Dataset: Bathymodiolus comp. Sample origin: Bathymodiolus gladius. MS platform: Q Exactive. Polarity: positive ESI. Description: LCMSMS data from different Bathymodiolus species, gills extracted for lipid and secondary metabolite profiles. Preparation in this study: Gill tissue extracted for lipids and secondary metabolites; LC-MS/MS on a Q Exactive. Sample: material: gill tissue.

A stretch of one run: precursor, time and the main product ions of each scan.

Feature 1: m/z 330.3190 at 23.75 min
peak_mz | Height
----- | -----
98.985 | 198
258.877 | 55
268.263 | 1000
269.267 | 759
302.867 | 70

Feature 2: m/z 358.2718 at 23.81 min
peak_mz | Height
----- | -----
57.071 | 48
59.050 | 42
296.223 | 47
296.294 | 1000
297.298 | 341
358.269 | 366

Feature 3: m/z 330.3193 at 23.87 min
peak_mz | Height
----- | -----
98.985 | 147
258.877 | 48
268.263 | 1000
269.267 | 572
302.867 | 56

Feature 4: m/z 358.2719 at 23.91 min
peak_mz | Height
----- | -----
57.071 | 42
296.295 | 1000
297.298 | 304
358.269 | 382

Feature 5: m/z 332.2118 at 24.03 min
peak_mz | Height
----- | -----
98.985 | 440
176.988 | 40
242.864 | 62
259.877 | 118
260.875 | 333
268.263 | 94
269.266 | 227
270.270 | 736
271.272 | 66
285.857 | 31
286.854 | 102
302.867 | 32
303.867 | 129
304.864 | 395
332.212 | 1000

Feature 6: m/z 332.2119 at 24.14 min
peak_mz | Height
----- | -----
98.985 | 382
176.989 | 39
242.863 | 47
258.878 | 37
259.878 | 93
260.875 | 303
268.263 | 84
269.266 | 236
270.270 | 714
271.273 | 78
285.856 | 32
286.854 | 97
302.865 | 32
303.867 | 111
304.864 | 336
332.212 | 1000

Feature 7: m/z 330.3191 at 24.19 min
peak_mz | Height
----- | -----
98.984 | 149
258.877 | 54
268.263 | 1000
269.266 | 594
302.867 | 61

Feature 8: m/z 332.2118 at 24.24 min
peak_mz | Height
----- | -----
67.026 | 36
98.985 | 370
176.989 | 31
242.864 | 43
258.877 | 37
259.877 | 101
260.875 | 343
268.264 | 85
269.267 | 200
270.270 | 655
271.272 | 67
285.857 | 31
286.854 | 110
302.867 | 30
303.868 | 119
304.864 | 393
332.212 | 1000

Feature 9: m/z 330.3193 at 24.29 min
peak_mz | Height
----- | -----
98.985 | 128
258.877 | 52
268.263 | 1000
269.267 | 556
302.867 | 68

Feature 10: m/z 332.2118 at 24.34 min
peak_mz | Height
----- | -----
67.066 | 34
98.985 | 384
176.989 | 40
242.864 | 32
258.877 | 47
259.878 | 89
260.875 | 304
268.263 | 86
269.266 | 202
270.270 | 715
271.272 | 69
285.857 | 37
286.854 | 110
303.867 | 129
304.864 | 365
332.212 | 1000

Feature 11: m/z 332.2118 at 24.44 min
peak_mz | Height
----- | -----
98.984 | 383
176.989 | 37
242.864 | 45
258.878 | 40
259.877 | 94
260.875 | 328
268.263 | 90
269.267 | 217
270.270 | 726
271.273 | 81
285.857 | 45
286.854 | 110
303.867 | 136
304.864 | 407
332.212 | 1000

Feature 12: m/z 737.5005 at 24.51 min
peak_mz | Height
----- | -----
86.097 | 30
104.107 | 28
107.025 | 24
185.809 | 29
214.766 | 30
256.917 | 31
348.327 | 32
351.830 | 32
570.902 | 31
737.501 | 1000

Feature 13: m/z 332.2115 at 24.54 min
peak_mz | Height
----- | -----
98.985 | 364
242.863 | 54
258.877 | 44
259.878 | 121
260.875 | 376
268.263 | 71
269.267 | 208
270.270 | 724
271.272 | 72
285.857 | 35
286.854 | 143
302.866 | 33
303.868 | 147
304.865 | 414
332.212 | 1000

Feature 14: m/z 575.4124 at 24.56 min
peak_mz | Height
----- | -----
59.034 | 9
95.086 | 17
104.107 | 20
138.984 | 13
245.932 | 10
266.809 | 11
270.878 | 15
314.101 | 12
385.212 | 19
575.414 | 1000

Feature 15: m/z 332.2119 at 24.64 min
peak_mz | Height
----- | -----
98.985 | 368
176.989 | 32
242.863 | 48
258.877 | 35
259.878 | 93
260.875 | 297
268.263 | 83
269.267 | 196
270.270 | 691
271.273 | 70
285.855 | 35
286.854 | 113
303.867 | 135
304.864 | 380
332.212 | 1000

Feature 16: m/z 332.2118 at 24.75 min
peak_mz | Height
----- | -----
98.985 | 370
176.989 | 34
242.863 | 51
258.877 | 37
259.878 | 105
260.875 | 352
268.263 | 100
269.267 | 197
270.270 | 718
271.273 | 71
285.857 | 33
286.854 | 105
303.868 | 135
304.865 | 403
332.212 | 1000

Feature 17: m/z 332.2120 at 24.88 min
peak_mz | Height
----- | -----
98.984 | 406
176.989 | 36
242.864 | 57
258.877 | 44
259.878 | 117
260.875 | 334
268.263 | 77
269.267 | 206
270.270 | 705
271.273 | 81
285.857 | 50
286.854 | 115
303.867 | 140
304.864 | 390
332.212 | 1000

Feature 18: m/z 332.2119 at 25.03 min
peak_mz | Height
----- | -----
98.985 | 384
176.989 | 30
242.864 | 54
258.877 | 41
259.878 | 116
260.875 | 374
268.263 | 88
269.267 | 210
270.270 | 652
271.273 | 71
285.856 | 37
286.854 | 130
302.866 | 39
303.867 | 128
304.865 | 411
332.212 | 1000

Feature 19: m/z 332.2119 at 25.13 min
peak_mz | Height
----- | -----
98.985 | 412
242.864 | 57
258.877 | 35
259.878 | 127
260.875 | 380
268.263 | 83
269.267 | 205
270.270 | 750
271.273 | 80
285.856 | 33
286.854 | 127
302.867 | 35
303.868 | 127
304.865 | 446
332.212 | 1000

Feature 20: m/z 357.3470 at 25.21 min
peak_mz | Height
----- | -----
57.071 | 42
60.045 | 122
91.058 | 42
296.225 | 55
296.294 | 1000
297.297 | 73
338.341 | 101
339.344 | 47
357.351 | 41

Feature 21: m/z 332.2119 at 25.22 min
peak_mz | Height
----- | -----
98.984 | 388
242.863 | 50
258.877 | 42
259.877 | 109
260.875 | 349
268.263 | 84
269.266 | 172
270.270 | 692
271.272 | 73
285.857 | 45
286.854 | 107
302.866 | 35
303.867 | 133
304.864 | 393
332.212 | 1000

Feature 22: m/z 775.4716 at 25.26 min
peak_mz | Height
----- | -----
59.050 | 61
101.060 | 131
176.092 | 304
190.107 | 1000
450.137 | 915

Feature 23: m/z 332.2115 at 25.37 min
peak_mz | Height
----- | -----
98.985 | 402
176.989 | 34
242.864 | 41
258.877 | 43
259.878 | 106
260.875 | 368
268.263 | 90
269.267 | 202
270.270 | 749
271.273 | 85
285.857 | 46
286.854 | 106
302.868 | 36
303.868 | 146
304.865 | 391
332.212 | 1000

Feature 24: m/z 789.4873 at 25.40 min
peak_mz | Height
----- | -----
190.107 | 1000
464.153 | 523

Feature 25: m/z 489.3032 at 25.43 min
peak_mz | Height
----- | -----
66.889 | 73
89.060 | 11
141.941 | 8
160.896 | 8
205.990 | 8
334.803 | 10
336.800 | 34
361.260 | 11
362.781 | 14
364.777 | 9
373.138 | 9
409.229 | 126
489.299 | 1000

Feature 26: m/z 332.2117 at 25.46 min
peak_mz | Height
----- | -----
67.081 | 30
74.061 | 84
98.985 | 368
176.989 | 37
242.864 | 52
258.877 | 40
259.878 | 100
260.875 | 324
268.263 | 86
269.267 | 205
270.270 | 709
271.273 | 69
285.857 | 45
286.854 | 121
303.867 | 142
304.864 | 397
332.212 | 1000

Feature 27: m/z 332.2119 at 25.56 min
peak_mz | Height
----- | -----
57.070 | 35
74.061 | 140
98.985 | 353
176.989 | 38
242.864 | 47
258.876 | 44
259.878 | 106
260.875 | 338
268.263 | 72
269.267 | 214
270.270 | 787
271.274 | 63
285.857 | 37
286.854 | 113
302.867 | 32
303.867 | 127
304.865 | 403
332.212 | 1000

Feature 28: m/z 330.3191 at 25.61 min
peak_mz | Height
----- | -----
74.061 | 65
98.985 | 154
258.877 | 60
268.263 | 1000
269.267 | 697
302.867 | 78

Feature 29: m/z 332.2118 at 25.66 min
peak_mz | Height
----- | -----
74.061 | 103
98.985 | 403
176.989 | 30
242.864 | 43
258.877 | 38
259.877 | 95
260.875 | 282
268.263 | 77
269.267 | 205
270.270 | 702
271.273 | 76
285.857 | 43
286.854 | 93
303.867 | 117
304.864 | 374
332.212 | 1000

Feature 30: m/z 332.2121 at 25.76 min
peak_mz | Height
----- | -----
74.061 | 44
98.985 | 323
176.989 | 31
242.864 | 54
258.877 | 30
259.877 | 118
260.875 | 347
268.264 | 84
269.267 | 185
270.270 | 698
271.272 | 66
285.857 | 42
286.854 | 115
303.867 | 134
304.865 | 402
332.212 | 1000

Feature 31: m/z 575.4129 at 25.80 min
peak_mz | Height
----- | -----
54.941 | 12
59.050 | 16
89.060 | 24
104.107 | 16
218.145 | 13
238.907 | 12
270.876 | 19
290.245 | 23
315.004 | 16
466.224 | 16
526.844 | 18
575.414 | 1000

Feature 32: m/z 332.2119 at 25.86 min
peak_mz | Height
----- | -----
98.985 | 381
176.989 | 32
242.864 | 53
258.878 | 40
259.878 | 111
260.875 | 337
268.263 | 87
269.267 | 205
270.270 | 743
271.273 | 79
285.856 | 39
286.854 | 124
303.867 | 130
304.865 | 417
332.212 | 1000

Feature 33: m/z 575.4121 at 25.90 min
peak_mz | Height
----- | -----
51.046 | 12
89.060 | 24
104.107 | 14
140.874 | 13
270.878 | 15
362.781 | 16
455.331 | 16
575.414 | 1000

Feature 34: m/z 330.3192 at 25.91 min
peak_mz | Height
----- | -----
98.985 | 127
258.877 | 50
268.263 | 1000
269.267 | 575
302.867 | 61

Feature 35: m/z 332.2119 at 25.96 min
peak_mz | Height
----- | -----
98.985 | 370
176.988 | 31
242.864 | 45
258.877 | 47
259.878 | 115
260.875 | 338
268.263 | 78
269.267 | 194
270.270 | 699
271.272 | 66
285.856 | 43
286.854 | 125
303.867 | 137
304.865 | 402
332.212 | 1000

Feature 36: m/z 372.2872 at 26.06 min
peak_mz | Height
----- | -----
57.071 | 16
71.086 | 15
73.047 | 133
89.060 | 15
90.977 | 36
91.058 | 361
92.057 | 49
269.978 | 27
285.009 | 74
286.010 | 189
287.008 | 62
304.020 | 15
356.070 | 35
357.067 | 15
372.287 | 1000

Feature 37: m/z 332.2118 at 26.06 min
peak_mz | Height
----- | -----
57.071 | 28
98.985 | 314
176.989 | 32
180.864 | 28
242.864 | 51
258.877 | 36
259.878 | 120
260.875 | 369
268.263 | 92
269.267 | 190
270.270 | 676
271.273 | 58
285.856 | 42
286.854 | 107
302.868 | 29
303.867 | 144
304.865 | 411
332.212 | 1000

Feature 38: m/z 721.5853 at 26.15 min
peak_mz | Height
----- | -----
372.287 | 1000
372.331 | 55
680.933 | 54

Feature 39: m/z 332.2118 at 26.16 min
peak_mz | Height
----- | -----
98.985 | 387
176.989 | 44
242.864 | 50
258.877 | 38
259.877 | 97
260.875 | 332
268.264 | 93
269.267 | 180
270.270 | 664
271.273 | 78
285.856 | 38
286.854 | 109
302.866 | 34
303.868 | 124
304.865 | 382
332.213 | 1000

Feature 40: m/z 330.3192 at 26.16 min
peak_mz | Height
----- | -----
98.985 | 178
258.877 | 66
268.263 | 1000
269.267 | 721
302.867 | 92

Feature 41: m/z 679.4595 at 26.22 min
peak_mz | Height
----- | -----
89.060 | 25
90.977 | 14
104.108 | 13
104.865 | 12
133.086 | 15
281.063 | 14
298.886 | 12
350.985 | 17
474.728 | 17
485.213 | 13
519.620 | 13
602.815 | 15
679.460 | 1000

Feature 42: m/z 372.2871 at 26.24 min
peak_mz | Height
----- | -----
73.047 | 30
91.058 | 52
92.057 | 6
285.010 | 17
286.010 | 32
287.007 | 9
356.072 | 10
372.287 | 1000

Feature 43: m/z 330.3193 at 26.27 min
peak_mz | Height
----- | -----
98.985 | 145
258.877 | 51
268.263 | 1000
269.267 | 607
302.867 | 62

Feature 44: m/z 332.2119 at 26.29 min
peak_mz | Height
----- | -----
98.985 | 324
242.864 | 49
258.877 | 44
259.877 | 140
260.875 | 362
268.263 | 90
269.267 | 194
270.270 | 687
271.273 | 70
285.855 | 48
286.854 | 123
302.866 | 30
303.867 | 150
304.864 | 400
332.212 | 1000

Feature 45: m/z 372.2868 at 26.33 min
peak_mz | Height
----- | -----
57.071 | 49
73.048 | 175
90.978 | 79
91.058 | 613
92.058 | 64
92.062 | 34
93.055 | 39
269.980 | 46
285.011 | 140
286.011 | 214
287.009 | 89
300.063 | 26
304.022 | 50
356.072 | 65
372.289 | 1000

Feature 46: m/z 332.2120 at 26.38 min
peak_mz | Height
----- | -----
98.985 | 382
176.989 | 31
242.864 | 56
258.878 | 42
259.878 | 111
260.875 | 364
268.263 | 69
269.267 | 198
270.270 | 693
271.273 | 71
285.857 | 45
286.854 | 141
302.867 | 31
303.868 | 140
304.865 | 420
332.212 | 1000

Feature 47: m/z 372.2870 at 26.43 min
peak_mz | Height
----- | -----
73.047 | 86
90.977 | 45
91.058 | 316
92.057 | 51
269.980 | 13
285.009 | 86
286.010 | 151
287.007 | 58
304.021 | 23
313.199 | 13
356.070 | 44
372.287 | 1000

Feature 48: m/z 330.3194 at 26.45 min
peak_mz | Height
----- | -----
98.985 | 155
258.877 | 55
268.263 | 1000
269.267 | 611
302.867 | 75

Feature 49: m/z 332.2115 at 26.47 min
peak_mz | Height
----- | -----
98.985 | 344
176.989 | 29
242.864 | 54
258.878 | 44
259.878 | 118
260.875 | 403
268.263 | 79
269.267 | 187
270.270 | 705
271.272 | 70
285.855 | 40
286.854 | 129
303.867 | 155
304.865 | 431
332.212 | 1000

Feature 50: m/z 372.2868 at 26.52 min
peak_mz | Height
----- | -----
73.047 | 82
90.977 | 39
91.058 | 262
92.057 | 31
95.086 | 11
269.979 | 11
285.009 | 59
286.010 | 121
287.006 | 54
304.020 | 12
356.070 | 31
372.287 | 1000

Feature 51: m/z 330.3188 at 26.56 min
peak_mz | Height
----- | -----
98.984 | 163
258.877 | 72
268.263 | 1000
269.266 | 734
302.867 | 92

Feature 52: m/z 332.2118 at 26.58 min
peak_mz | Height
----- | -----
98.985 | 364
176.990 | 34
242.864 | 51
258.878 | 41
259.878 | 113
260.875 | 346
268.263 | 87
269.267 | 198
270.270 | 700
271.273 | 61
285.857 | 44
286.854 | 131
302.866 | 29
303.868 | 145
304.865 | 395
332.212 | 1000

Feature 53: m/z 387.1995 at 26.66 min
peak_mz | Height
----- | -----
59.050 | 114
59.061 | 98
60.082 | 68
69.071 | 69
144.998 | 53
149.023 | 276
209.030 | 40
212.952 | 194
223.044 | 160
247.094 | 153
256.942 | 222
263.090 | 99
274.953 | 1000
275.957 | 52
287.146 | 661
292.963 | 53
325.330 | 46
387.197 | 392

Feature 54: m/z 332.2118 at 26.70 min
peak_mz | Height
----- | -----
98.985 | 325
242.864 | 52
258.877 | 42
259.877 | 108
260.875 | 381
268.263 | 89
269.267 | 192
270.270 | 660
271.273 | 60
285.856 | 41
286.854 | 116
303.867 | 140
304.864 | 393
319.212 | 43
332.212 | 1000

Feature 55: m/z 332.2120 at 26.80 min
peak_mz | Height
----- | -----
98.985 | 333
176.989 | 39
242.863 | 60
258.877 | 47
259.878 | 120
260.875 | 353
268.264 | 70
269.267 | 184
270.270 | 645
271.272 | 65
285.857 | 43
286.854 | 121
302.866 | 33
303.867 | 146
304.865 | 399
319.211 | 66
332.212 | 1000

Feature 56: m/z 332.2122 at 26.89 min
peak_mz | Height
----- | -----
98.985 | 323
176.989 | 27
180.863 | 26
242.864 | 57
258.878 | 41
259.878 | 106
260.875 | 353
268.263 | 76
269.267 | 209
270.270 | 650
271.273 | 58
285.856 | 48
286.854 | 115
303.867 | 150
304.865 | 413
319.212 | 75
332.212 | 1000

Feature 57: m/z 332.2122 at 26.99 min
peak_mz | Height
----- | -----
66.956 | 37
98.985 | 345
176.989 | 27
242.863 | 40
258.878 | 44
259.878 | 105
260.875 | 341
268.263 | 86
269.267 | 184
270.270 | 635
271.272 | 65
285.857 | 36
286.854 | 112
302.867 | 38
303.867 | 117
304.865 | 400
319.212 | 41
332.212 | 1000

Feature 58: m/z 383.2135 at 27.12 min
peak_mz | Height
----- | -----
57.034 | 67
59.050 | 1000
117.091 | 287
175.133 | 64
276.870 | 108
324.325 | 118
340.800 | 60

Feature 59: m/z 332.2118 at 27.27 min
peak_mz | Height
----- | -----
98.985 | 377
176.989 | 41
242.864 | 47
258.878 | 40
259.878 | 98
260.875 | 330
268.263 | 78
269.266 | 194
270.270 | 704
271.272 | 70
285.857 | 28
286.854 | 111
303.867 | 125
304.864 | 365
332.212 | 1000

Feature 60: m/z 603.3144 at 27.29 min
peak_mz | Height
----- | -----
57.912 | 11
59.050 | 16
68.983 | 12
69.979 | 13
89.060 | 16
104.031 | 12
104.107 | 18
164.920 | 16
187.806 | 13
319.140 | 15
411.094 | 13
483.369 | 31
514.147 | 14
603.313 | 1000

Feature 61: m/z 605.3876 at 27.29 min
peak_mz | Height
----- | -----
59.050 | 16
90.977 | 24
104.107 | 39
266.708 | 18
309.990 | 17
529.246 | 20
605.387 | 1000

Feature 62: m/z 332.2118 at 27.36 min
peak_mz | Height
----- | -----
98.985 | 324
176.989 | 29
242.864 | 55
258.876 | 44
259.877 | 121
260.875 | 357
268.263 | 73
269.267 | 201
270.270 | 688
271.273 | 71
285.856 | 45
286.854 | 123
302.866 | 36
303.867 | 153
304.864 | 450
332.212 | 1000

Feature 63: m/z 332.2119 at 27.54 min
peak_mz | Height
----- | -----
57.071 | 31
97.102 | 28
98.985 | 363
176.989 | 35
180.863 | 32
242.864 | 52
258.878 | 46
259.878 | 123
260.875 | 397
268.263 | 72
269.267 | 190
270.270 | 652
271.273 | 52
285.857 | 50
286.854 | 132
302.866 | 31
303.867 | 160
304.864 | 462
332.212 | 1000
